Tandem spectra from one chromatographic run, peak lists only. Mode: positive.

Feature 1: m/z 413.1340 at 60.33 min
m/z 220.9875: 3, 277.7462: 3, 306.0748: 5, 306.0992: 7, 351.2163: 4, 368.0772: 10, 369.0800: 100, 369.2112: 4, 378.1164: 6, 386.0667: 6, 395.0662: 10, 395.3064: 4, 396.0694: 37, 396.1273: 49, 396.4187: 4, 397.0731: 4, 399.4902: 3.

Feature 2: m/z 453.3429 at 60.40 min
m/z 209.1650: 33, 210.1490: 7, 210.1683: 4, 226.1915: 11, 336.2282: 22, 337.2317: 4, 417.3225: 5, 435.3332: 100, 436.3365: 47, 453.3438: 7.

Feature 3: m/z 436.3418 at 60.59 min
m/z 209.1649: 24, 210.1489: 16, 210.1682: 8, 211.1525: 5, 226.1915: 51, 227.1949: 17, 228.1593: 4, 335.2445: 5, 336.2282: 100, 337.2317: 69, 391.3423: 4, 417.3223: 27, 418.3260: 30, 436.3354: 3.

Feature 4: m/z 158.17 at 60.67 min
m/z 113.0598: 11, 114.0914: 43, 140.1071: 100, 141.1387: 3.

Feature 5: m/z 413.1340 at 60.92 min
m/z 212.2107: 3, 249.1126: 4, 277.0036: 4, 283.9399: 3, 306.0758: 6, 306.0978: 3, 306.1177: 4, 351.1790: 3, 368.0768: 12, 369.0800: 100, 369.2470: 8, 378.1142: 3, 395.0672: 4, 396.0701: 31, 396.1274: 43, 404.7832: 6, 413.1380: 5.

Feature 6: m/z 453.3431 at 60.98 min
m/z 209.1650: 36, 210.1489: 7, 210.1683: 4, 226.1915: 11, 336.2282: 23, 337.2314: 5, 417.3222: 5, 435.3331: 100, 436.3365: 45, 453.3438: 7.

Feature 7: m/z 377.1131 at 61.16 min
m/z 321.0507: 12, 331.0714: 16, 349.0818: 100, 377.1133: 33.

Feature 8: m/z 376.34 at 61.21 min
m/z 321.0507: 11, 331.0714: 17, 349.0818: 100.

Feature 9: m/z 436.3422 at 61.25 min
m/z 209.1648: 27, 210.1489: 18, 210.1683: 12, 211.1529: 6, 226.1915: 60, 227.1949: 25, 228.1591: 6, 335.2443: 5, 336.2282: 100, 337.2316: 92, 391.3423: 6, 417.3223: 26, 418.3259: 38, 436.3360: 4.

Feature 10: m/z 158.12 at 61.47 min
m/z 113.0597: 11, 114.0914: 43, 140.1071: 100, 141.1387: 5.

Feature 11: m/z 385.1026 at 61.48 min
m/z 175.0024: 4, 193.1386: 3, 272.1643: 8, 334.7276: 5, 350.0653: 4, 356.0543: 5, 367.0926: 8, 367.3362: 5, 368.0767: 100.

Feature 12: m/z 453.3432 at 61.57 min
m/z 209.1649: 36, 210.1489: 7, 210.1682: 5, 226.1915: 11, 336.2282: 23, 337.2316: 5, 417.3224: 5, 435.3331: 100, 436.3365: 52, 453.3437: 7.

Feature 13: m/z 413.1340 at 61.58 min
m/z 249.1120: 5, 253.7949: 3, 306.0766: 9, 357.9785: 3, 368.0769: 15, 369.0797: 100, 369.2463: 8, 378.1108: 4, 386.0746: 4, 395.0655: 6, 396.0700: 43, 396.1275: 50, 397.0739: 5, 404.7836: 6.

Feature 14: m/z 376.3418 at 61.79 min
m/z 321.0507: 11, 331.0714: 16, 349.0819: 100.

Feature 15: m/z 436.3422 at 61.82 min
m/z 209.1650: 25, 210.1489: 16, 210.1686: 9, 211.1523: 6, 226.1914: 51, 227.1948: 23, 228.1599: 4, 265.2167: 4, 335.2433: 6, 336.2282: 100, 337.2317: 100, 391.2838: 6, 391.3430: 9, 417.3223: 27, 418.3260: 36, 436.3363: 4.

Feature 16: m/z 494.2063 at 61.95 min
m/z 393.0869: 15, 449.0981: 14, 449.1495: 100.

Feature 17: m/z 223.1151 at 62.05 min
m/z 151.0577: 6, 163.0576: 100, 172.1247: 12, 177.0733: 31, 205.1046: 67.

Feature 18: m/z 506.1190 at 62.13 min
m/z 175.1317: 9, 192.0293: 8, 192.0338: 8, 239.7766: 11, 378.7666: 11, 384.0492: 15, 384.9911: 10, 387.2749: 10, 397.0401: 10, 398.0646: 18, 398.1458: 8, 404.8956: 9, 412.0452: 100, 413.0490: 57, 433.0043: 9, 461.2209: 26, 478.6685: 11, 487.0917: 60, 488.0956: 45, 488.9688: 11.

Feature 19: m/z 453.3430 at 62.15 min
m/z 209.1649: 37, 210.1489: 7, 210.1683: 7, 226.1915: 13, 326.2802: 3, 336.2281: 25, 337.2316: 6, 417.3224: 6, 435.3331: 100, 436.3364: 69, 453.3435: 7.

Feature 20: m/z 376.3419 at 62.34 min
m/z 321.0506: 10, 331.0714: 18, 341.0293: 6, 349.0819: 100, 359.0398: 4.

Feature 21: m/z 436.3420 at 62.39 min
m/z 209.1647: 25, 210.1489: 17, 210.1685: 10, 211.1522: 9, 226.1915: 55, 227.1948: 23, 228.1602: 3, 265.2162: 8, 335.2440: 6, 336.2281: 100, 337.2316: 96, 391.2833: 8, 391.3423: 17, 417.3226: 30, 418.3258: 37, 436.3368: 5.

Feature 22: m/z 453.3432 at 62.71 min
m/z 209.1650: 38, 210.1490: 8, 210.1682: 7, 226.1915: 12, 336.2281: 25, 337.2316: 8, 417.3226: 5, 435.3332: 100, 436.3364: 92, 453.3438: 7.

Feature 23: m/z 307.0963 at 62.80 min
m/z 121.0285: 94, 213.0547: 100, 307.0965: 43.

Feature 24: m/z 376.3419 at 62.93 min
m/z 321.0506: 11, 331.0714: 16, 341.0295: 4, 349.0819: 100, 358.2504: 4.

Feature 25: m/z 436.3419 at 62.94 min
m/z 209.1648: 23, 210.1490: 16, 210.1682: 9, 211.1522: 5, 226.1915: 54, 227.1949: 21, 228.1598: 4, 265.2161: 5, 335.2439: 4, 336.2282: 100, 337.2316: 70, 391.2864: 4, 391.3421: 17, 417.3223: 24, 418.3258: 30.

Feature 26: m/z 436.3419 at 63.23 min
m/z 131.1066: 6, 191.8778: 6, 210.1684: 10, 226.1913: 15, 227.1945: 24, 331.2763: 7, 332.1798: 6, 336.2278: 10, 337.2318: 62, 338.2353: 36, 373.0331: 6, 381.7464: 6, 388.7849: 6, 391.2844: 9, 392.2878: 100, 392.3455: 30, 415.9201: 8, 418.3239: 20, 419.3293: 23.

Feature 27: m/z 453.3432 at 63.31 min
m/z 209.1649: 36, 210.1489: 8, 210.1683: 6, 226.1914: 11, 336.2282: 24, 337.2316: 6, 417.3224: 6, 435.3331: 100, 436.3363: 64, 453.3436: 6.

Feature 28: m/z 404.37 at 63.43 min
m/z 133.9604: 4, 134.0597: 4, 187.1845: 4, 215.2014: 4, 242.0328: 5, 261.9093: 5, 279.0264: 5, 295.1050: 7, 297.1282: 4, 311.0566: 5, 323.2399: 10, 329.7913: 5, 341.2502: 100, 344.3088: 16, 354.8149: 4, 359.0596: 18, 359.2603: 8, 372.2463: 9, 374.0949: 14, 386.0670: 7, 386.0845: 10, 389.1190: 23.

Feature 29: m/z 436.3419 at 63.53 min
m/z 209.1649: 24, 210.1488: 14, 210.1684: 8, 211.1522: 5, 226.1915: 57, 227.1949: 25, 228.1597: 4, 335.2440: 4, 336.2282: 100, 337.2317: 70, 391.1902: 7, 391.2846: 6, 391.3422: 20, 417.3224: 28, 418.3257: 34.

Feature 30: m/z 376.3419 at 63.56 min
m/z 302.1962: 4, 311.2944: 3, 321.0508: 11, 331.0714: 15, 349.0819: 100.

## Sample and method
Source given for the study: environmental samples
Acquired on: LTQ Orbitrap Velos Pro
This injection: time: day 28; setting: West Elk stream; treatment: DBNPA biocide; material: stream water; microcosm type: biotic; health: hydraulic fracturing unimpacted
Data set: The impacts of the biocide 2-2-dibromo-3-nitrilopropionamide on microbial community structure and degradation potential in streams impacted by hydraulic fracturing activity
